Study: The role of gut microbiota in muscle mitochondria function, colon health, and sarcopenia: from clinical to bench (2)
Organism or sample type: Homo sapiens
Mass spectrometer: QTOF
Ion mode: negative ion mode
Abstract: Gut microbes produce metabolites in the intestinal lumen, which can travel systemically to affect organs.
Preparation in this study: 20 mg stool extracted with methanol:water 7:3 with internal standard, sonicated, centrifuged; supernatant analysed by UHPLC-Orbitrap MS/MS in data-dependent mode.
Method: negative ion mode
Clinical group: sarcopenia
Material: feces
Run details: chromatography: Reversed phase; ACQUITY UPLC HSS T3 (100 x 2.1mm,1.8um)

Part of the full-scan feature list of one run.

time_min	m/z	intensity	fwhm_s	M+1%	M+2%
3.94	210.041	6.4e3	3	7	-
3.94	199.805	6.4e3	104	-	-
3.94	353.100	4.7e3	3	18	-
3.94	329.102	4.6e3	3	20	-
3.94	250.033	2.7e3	3	-	-
3.94	223.014	1.7e3	4	-	-
3.94	535.127	1.4e3	2	24	-
3.98	487.197	1.2e5	3	19	3
3.98	585.164	1.5e3	3	-	-
3.99	550.192	1.1e4	3	22	-
3.99	523.173	6.3e3	3	25	29
3.99	347.185	2.5e3	3	21	-
3.99	648.037	1.5e3	3	39	95
3.99	500.217	4.8e3	3	24	-
4.00	98.067	8.5e4	3	4	-
4.00	156.072	6.8e4	3	7	1
4.00	112.082	5.6e3	4	8	-
4.00	305.150	2.1e3	3	-	-
4.00	316.913	2.1e3	3	-	-
4.00	318.909	1.9e3	3	-	-
4.01	97.060	2.8e3	3	-	-
4.01	155.065	2.1e3	4	-	-
4.07	505.207	4.4e3	3	25	-
4.07	128.051	2.5e3	4	18	-
4.08	204.067	5.0e4	3	8	1
4.08	220.061	1.3e4	4	11	-
4.08	144.045	6.5e3	4	10	-
4.08	158.061	5.9e3	4	11	-
4.08	249.051	2.4e3	4	-	-
4.08	328.931	2.2e3	3	-	-
4.08	174.056	2.1e3	3	-	-
4.08	146.062	2.0e3	3	-	-
4.08	349.119	1.5e3	4	25	-
4.08	130.066	1.4e3	3	-	-
4.09	507.223	1.9e4	3	18	3
4.09	193.050	1.5e3	3	-	-
4.12	101.061	3.3e4	3	4	-
4.13	319.129	1.8e3	4	21	-
4.14	303.134	1.6e3	5	-	-
4.14	141.868	2.8e3	36	-	-
4.14	335.161	2.4e3	5	19	-
4.14	259.145	2.1e3	5	16	-
4.15	609.181	2.9e3	3	34	-
4.17	367.212	2.8e3	3	22	-
4.19	143.865	1.9e3	18	-	-
4.21	305.150	1.6e3	3	23	-
4.28	271.191	5.8e3	3	15	-
4.29	165.041	2.3e3	3	15	-
4.29	289.905	2.1e3	3	-	-
4.33	165.072	2.3e4	3	7	-
4.33	121.082	1.4e4	3	8	-
4.34	263.095	1.8e3	3	-	-
4.35	157.087	2.0e3	35	-	-
4.38	303.135	1.9e3	5	22	-
4.39	335.161	3.1e3	3	22	-
4.39	361.128	2.4e3	3	22	-
4.39	259.145	2.0e3	3	-	-
4.41	235.000	2.0e4	3	9	7
4.41	278.990	2.0e4	3	12	8
4.41	174.997	4.7e3	3	8	-
4.41	150.002	1.9e3	3	-	-
4.41	245.139	1.6e3	3	-	-
4.41	125.097	1.5e3	3	-	-
4.42	187.098	1.7e4	3	7	-
4.44	503.191	4.4e3	3	23	8
4.45	255.822	5.0e3	38	-	-
4.45	259.816	1.7e3	37	-	-
4.48	489.212	3.3e4	3	18	3
4.48	552.207	2.7e3	3	25	-
4.48	525.188	2.2e3	3	22	37
4.48	235.138	5.2e3	3	13	-
4.49	121.029	1.9e3	4	-	-
4.50	241.145	5.5e3	3	12	-
4.51	144.045	4.7e3	3	9	-
4.56	219.846	6.9e3	36	-	-
4.56	221.844	4.0e3	37	-	-
4.60	217.048	1.5e3	4	-	-
4.61	91.056	8.2e4	3	4	-
4.61	317.150	3.3e4	2	13	-
4.61	159.102	5.1e3	24	-	-
4.61	135.045	2.6e3	3	-	-
4.61	380.145	2.6e3	3	22	-
4.61	295.886	2.0e3	4	-	-
4.61	297.883	1.8e3	4	-	-
4.61	293.079	1.6e3	3	-	-
4.61	220.022	1.4e3	3	-	-
4.61	353.126	1.4e3	3	-	-
4.64	445.189	2.1e3	4	31	-
4.67	257.819	5.1e3	37	-	-
4.67	130.066	1.6e3	2	-	-
4.68	257.129	1.4e3	3	-	-
4.69	257.166	1.8e3	3	-	-
4.72	674.278	1.9e3	8	33	-
4.73	687.269	7.3e3	5	32	9
4.73	625.278	4.8e3	6	33	34
4.73	243.124	3.4e3	3	-	-
4.73	283.118	3.2e3	5	16	-
4.73	623.306	1.7e3	5	47	-
4.73	589.303	2.4e5	5	30	4
4.73	652.298	3.2e4	4	25	5
4.73	61.989	6.4e3	6	-	-
4.73	199.097	4.4e3	3	9	-
4.73	545.312	3.2e3	4	30	-
4.74	317.150	1.6e4	3	14	2
4.74	380.146	7.4e3	3	15	-
4.74	907.459	2.4e3	3	58	21
4.75	445.189	1.7e3	4	21	-
4.78	339.108	5.8e3	3	15	-
4.82	619.312	3.5e3	8	39	10
4.86	445.189	3.3e3	3	25	-
4.88	549.234	1.5e5	3	20	3
4.88	612.228	6.4e3	3	32	-
4.88	571.214	2.2e3	4	32	-
4.88	445.221	1.7e3	3	36	-
4.89	647.200	2.3e3	3	27	-
4.89	585.209	2.1e3	3	33	39
4.92	297.134	1.5e3	3	-	-
4.98	531.223	8.8e4	3	20	3
4.98	594.218	9.2e3	3	26	5
4.98	567.198	2.4e3	3	27	38
4.99	413.199	3.6e3	3	25	-
4.99	269.175	1.8e3	3	-	-
5.02	443.173	2.1e3	3	25	-
5.03	201.113	8.6e3	3	9	-
5.07	193.087	1.0e4	3	9	-
5.07	252.573	1.7e3	6	-	-
5.07	164.836	1.4e3	127	-	-
5.12	219.845	7.1e3	113	-	-
5.15	305.081	3.3e4	3	6	3
5.16	221.843	4.5e3	114	-	-
5.17	257.819	5.9e3	131	-	-
5.18	162.839	4.7e3	140	-	-
5.19	160.842	5.3e3	126	-	-
5.20	491.285	1.5e3	7	29	-
5.22	405.263	1.9e3	3	26	-
5.25	357.101	1.6e3	4	-	-
5.27	197.808	9.7e3	143	-	-
5.27	407.280	5.5e4	3	17	2
5.27	443.256	1.3e4	3	22	25
5.27	470.275	3.0e3	3	29	-
5.27	815.565	2.0e3	2	49	-
5.27	568.120	1.9e3	3	25	89
5.30	188.071	3.1e3	3	-	-
5.31	127.077	7.6e3	3	7	-
5.32	429.194	1.6e3	4	-	-
5.34	471.201	3.7e3	3	25	-
5.35	149.061	4.1e3	3	-	-
5.37	173.118	6.9e3	27	9	-
5.37	171.103	2.3e3	42	-	-
5.37	445.189	1.5e3	4	18	-
5.42	195.811	8.4e3	143	-	-
5.42	407.279	2.0e3	3	21	-
5.42	259.816	1.9e3	130	-	-
5.46	199.805	5.0e3	143	-	-
5.48	225.113	4.9e3	3	13	-
5.51	373.092	1.0e4	3	17	3
5.51	436.087	2.3e3	4	-	-
5.52	387.201	1.7e3	4	15	-
5.52	174.997	1.6e3	4	-	-
5.61	215.129	3.2e3	3	16	-
5.63	369.173	4.8e3	4	19	-
5.64	170.997	3.3e3	4	-	-
5.64	345.227	2.9e3	3	19	-
5.65	413.199	2.2e3	4	24	-
5.67	255.822	5.6e3	131	-	-
5.71	269.045	2.8e3	3	21	-
5.74	204.100	2.5e4	3	9	-
5.75	407.280	2.7e4	3	17	3
5.75	443.256	7.6e3	3	21	27
5.75	470.275	3.7e3	3	28	-
5.76	351.993	2.7e3	4	13	60
5.76	146.966	1.6e3	164	-	-
5.77	227.129	6.6e4	3	8	1
5.77	249.111	2.0e3	4	-	-
5.77	183.139	1.7e3	4	-	-
5.80	242.176	5.4e3	3	15	-
5.84	485.220	2.8e3	4	27	-
5.86	407.279	5.9e3	4	24	-
5.86	301.071	2.1e3	3	-	-
5.86	443.254	1.8e3	3	36	26
5.87	405.263	5.9e3	3	20	-
5.87	441.240	1.5e3	3	-	-
5.89	329.233	4.9e3	4	18	-
5.93	605.296	4.0e3	4	31	7
5.95	217.003	3.5e3	173	-	-
5.95	429.194	1.6e3	4	26	-
5.99	301.202	1.8e4	3	12	-
6.00	487.196	2.7e3	3	30	-
6.01	489.212	1.7e3	3	31	-
6.06	229.145	6.8e4	3	8	1
6.06	211.133	2.4e3	3	-	-
6.06	251.126	2.0e3	3	-	-
6.06	354.009	2.0e3	3	-	-
6.06	550.191	3.1e3	3	25	-
6.08	185.118	2.2e3	47	16	-
6.09	357.097	1.5e3	3	-	-
6.10	187.134	6.3e3	29	12	-
6.12	443.255	2.5e3	5	27	27
6.13	407.279	8.5e3	5	21	4
6.17	161.036	8.9e3	3	9	-
6.23	487.236	3.2e3	12	-	-
6.25	957.504	1.1e4	3	44	12
6.25	993.480	2.0e3	3	42	44
6.27	299.186	3.9e3	3	18	-
6.30	427.178	2.1e3	4	30	-
6.35	415.215	2.7e3	4	20	-
6.37	79.958	4.9e3	11	-	-
6.41	367.157	4.6e3	4	19	-
6.42	471.242	3.3e5	4	21	4
6.42	493.223	3.9e3	5	21	-
6.42	556.217	2.1e3	5	24	-
6.44	943.451	1.9e3	2	51	22
6.45	534.197	1.9e4	3	21	3
6.45	507.178	5.0e3	3	25	29
6.45	531.222	3.3e3	4	29	-
6.50	487.235	5.1e3	4	22	8
6.51	551.303	1.8e3	6	30	-
6.55	143.108	1.8e3	38	-	-
6.59	327.217	1.8e3	3	20	-
6.60	397.204	2.3e3	4	28	-
6.65	531.222	7.4e3	3	26	6
6.65	594.217	2.2e3	3	29	-
6.67	532.181	5.0e3	3	29	-
6.67	529.206	3.7e3	3	23	-
6.67	505.162	2.3e3	3	31	38
6.68	473.303	1.4e3	3	25	37
6.69	239.060	2.3e4	3	16	8
6.69	223.028	1.8e4	3	16	9
6.69	255.160	9.7e3	3	13	-
6.69	497.347	2.3e3	3	32	-
6.69	407.279	1.4e3	4	-	-
6.71	467.209	1.5e3	4	29	-
6.73	201.149	6.8e3	27	-	-
6.73	375.184	6.2e3	5	17	6
6.74	225.926	1.8e3	128	-	-
6.74	219.978	2.6e3	166	-	-
6.76	199.134	2.2e3	39	-	-
6.78	209.949	5.8e3	32	15	-
6.78	243.899	3.3e3	30	-	-
6.80	399.147	5.9e3	4	21	5
6.84	325.202	2.0e3	3	23	-
6.85	329.232	2.6e3	3	16	-
6.85	551.303	2.1e3	4	31	-
6.89	469.227	2.3e5	4	20	-
6.89	491.207	2.3e3	6	31	-
6.89	554.202	1.6e3	7	26	-
6.89	407.279	1.5e3	3	24	-
6.91	335.185	1.4e3	3	22	-
6.99	285.077	1.2e5	3	10	1
6.99	445.917	2.2e3	3	20	101
7.00	471.242	1.8e5	5	18	4
7.00	556.217	1.5e3	7	28	-
7.01	493.222	2.3e3	7	-	-
7.04	257.175	1.3e4	3	12	-
7.04	498.288	1.7e3	4	32	-
7.05	453.191	2.8e3	3	25	-
7.05	549.188	1.6e3	3	34	44
7.05	513.212	1.6e3	3	36	-
7.08	391.284	1.9e3	3	24	-
7.09	157.123	1.7e3	38	-	-
7.13	327.217	1.8e3	3	-	-
7.16	591.318	3.6e4	4	25	4
7.16	654.313	2.0e4	4	29	5
7.16	589.301	9.7e3	4	29	-
7.16	627.293	6.4e3	4	36	34
7.16	652.296	2.2e3	4	-	-
7.17	1063.563	2.6e3	5	56	20
7.18	293.175	1.6e3	4	-	-
7.19	153.868	1.5e3	8	-	-
7.23	389.269	4.5e3	3	21	-
7.23	399.220	2.0e3	4	22	-
7.25	427.215	1.7e3	5	26	-
7.29	215.165	9.4e3	11	10	-
7.33	209.949	5.2e3	13	-	-
7.35	213.149	1.5e3	60	-	-
7.38	243.899	3.8e3	17	-	-
7.53	493.223	5.4e3	16	24	-
7.54	471.243	7.7e5	9	26	5
7.54	943.489	9.4e3	6	44	16
7.54	427.261	7.0e3	3	19	25
7.54	965.470	6.8e3	7	47	17
7.54	556.218	2.4e3	16	28	-
7.54	552.125	1.5e3	3	25	95
7.55	391.285	2.0e4	3	18	3
7.58	61.989	6.8e3	6	-	-
7.58	437.239	5.9e3	3	22	-
7.58	846.491	4.0e3	3	40	12
7.64	424.246	5.0e3	3	31	6
7.65	389.269	1.4e4	3	20	-
7.69	157.123	3.3e3	3	13	-
7.73	449.172	1.4e3	3	-	-
7.73	473.218	4.0e3	2	-	-
7.74	437.340	1.5e3	4	22	-
7.75	436.335	2.2e3	3	-	-
7.79	387.253	3.3e3	3	23	-
7.80	438.261	6.6e3	3	19	-
7.81	216.880	1.4e3	63	-	-
7.82	197.906	1.6e3	32	-	-
7.84	209.949	8.0e3	14	-	-
7.86	225.926	1.6e3	30	-	-
7.88	171.139	2.5e3	25	12	-
7.92	229.181	4.8e3	21	13	-
7.97	453.231	1.7e4	6	23	-
7.99	438.262	6.2e4	4	14	2
7.99	538.187	2.0e3	4	31	-
7.99	877.529	1.8e3	3	43	-
7.99	241.216	1.7e3	5	-	-
8.09	209.949	7.5e3	7	14	15
8.10	217.003	3.4e3	38	-	-
8.15	438.262	7.9e4	3	14	2
8.15	538.186	2.7e3	4	29	-
8.15	877.529	2.7e3	3	46	-
8.15	523.238	1.6e3	4	20	-
8.16	241.216	1.7e3	4	-	-
8.19	245.895	2.7e3	31	-	-
8.21	243.899	7.2e3	31	-	-
8.22	209.949	6.4e3	5	-	-
8.29	783.577	1.2e5	2	44	7
8.29	391.285	1.1e5	4	17	2
8.29	427.262	8.0e4	3	16	22
8.29	454.280	1.4e4	3	25	4
8.29	61.989	1.0e4	5	-	-
8.29	476.266	4.4e3	3	23	-
8.29	805.557	2.4e3	3	47	-
8.29	449.243	1.5e3	4	29	36
8.30	491.209	1.7e4	2	29	7
8.32	134.895	2.5e4	8	-	-
8.33	452.264	1.8e3	4	-	-
8.34	389.269	5.1e3	4	21	-
8.34	472.312	3.2e3	4	46	34
8.34	425.245	2.4e3	4	22	-
8.35	436.337	1.5e5	3	40	6
8.35	499.332	7.2e4	3	37	6
8.35	536.261	2.4e4	3	47	13
8.35	873.679	2.2e4	2	88	32
8.35	550.328	2.7e3	3	42	13
8.37	521.313	2.1e3	5	-	-
8.37	392.170	2.3e3	3	24	-
8.37	329.175	2.0e3	3	24	-
8.41	185.154	1.9e3	17	-	-
8.43	118.919	3.3e3	121	-	-
8.45	209.948	4.2e3	15	-	-
8.47	422.266	1.9e3	4	26	-
8.48	452.277	1.2e4	3	20	4
8.49	243.196	2.4e3	19	-	-
8.56	243.899	5.8e3	26	-	-
8.58	245.895	2.2e3	25	-	-
8.62	415.280	2.0e3	3	26	-
8.68	452.278	8.5e4	4	15	2
8.68	905.561	6.0e3	3	41	11
8.69	552.201	4.6e3	4	33	10
8.69	255.232	2.1e3	4	18	-
8.69	537.254	1.7e3	5	20	-
8.77	554.344	5.4e3	4	21	-
8.77	557.319	3.7e3	4	25	-
8.77	530.300	1.9e3	4	29	36
8.77	612.258	1.5e3	4	35	-
8.78	271.227	2.0e4	3	14	-
8.83	537.323	2.4e3	5	32	-
8.85	455.247	1.3e5	6	18	3
8.86	477.227	1.9e3	7	-	-
8.94	478.293	1.1e4	4	19	3
9.03	580.360	2.4e3	4	34	-
9.03	583.334	1.7e3	4	-	-
9.04	199.170	1.6e3	40	-	-
9.08	269.211	1.1e4	3	17	-
9.10	429.295	1.7e3	7	27	-
9.17	146.966	1.5e3	87	-	-
9.19	209.948	2.6e3	12	14	16
9.25	297.243	2.5e3	5	18	-
9.27	375.290	1.3e4	3	22	-
9.32	285.242	3.0e3	3	14	-
9.45	351.253	2.6e3	3	24	-
9.45	295.227	1.8e3	4	23	-
9.59	205.159	2.0e3	3	-	-
9.59	283.227	1.4e3	3	-	-
9.63	249.186	4.7e4	3	12	1
9.63	331.188	1.7e3	3	-	-
9.69	535.308	5.5e3	7	28	20
9.74	375.290	1.5e4	4	19	3
9.74	751.585	8.5e3	3	47	9
9.74	411.266	4.8e3	4	22	31
9.74	475.214	2.9e3	2	38	-
9.75	435.310	3.7e3	5	26	-
9.75	460.266	1.4e3	4	-	-
9.84	299.259	1.6e5	5	13	1
9.84	161.914	3.9e3	4	-	-
9.84	384.236	2.5e3	6	23	-
9.84	114.934	2.3e3	140	-	-
9.84	621.505	2.2e3	4	39	-
9.84	118.924	1.8e3	35	-	-
9.85	134.895	1.7e5	4	-	-
9.85	116.929	7.7e4	122	-	-
9.85	136.892	4.3e4	4	8	2
9.85	399.184	3.7e4	2	23	4
9.85	335.235	3.6e4	3	14	25
9.85	99.926	2.0e4	6	10	2
9.85	135.895	1.1e4	4	-	-
9.85	117.929	6.6e3	125	-	-
9.85	115.921	6.5e3	4	-	-
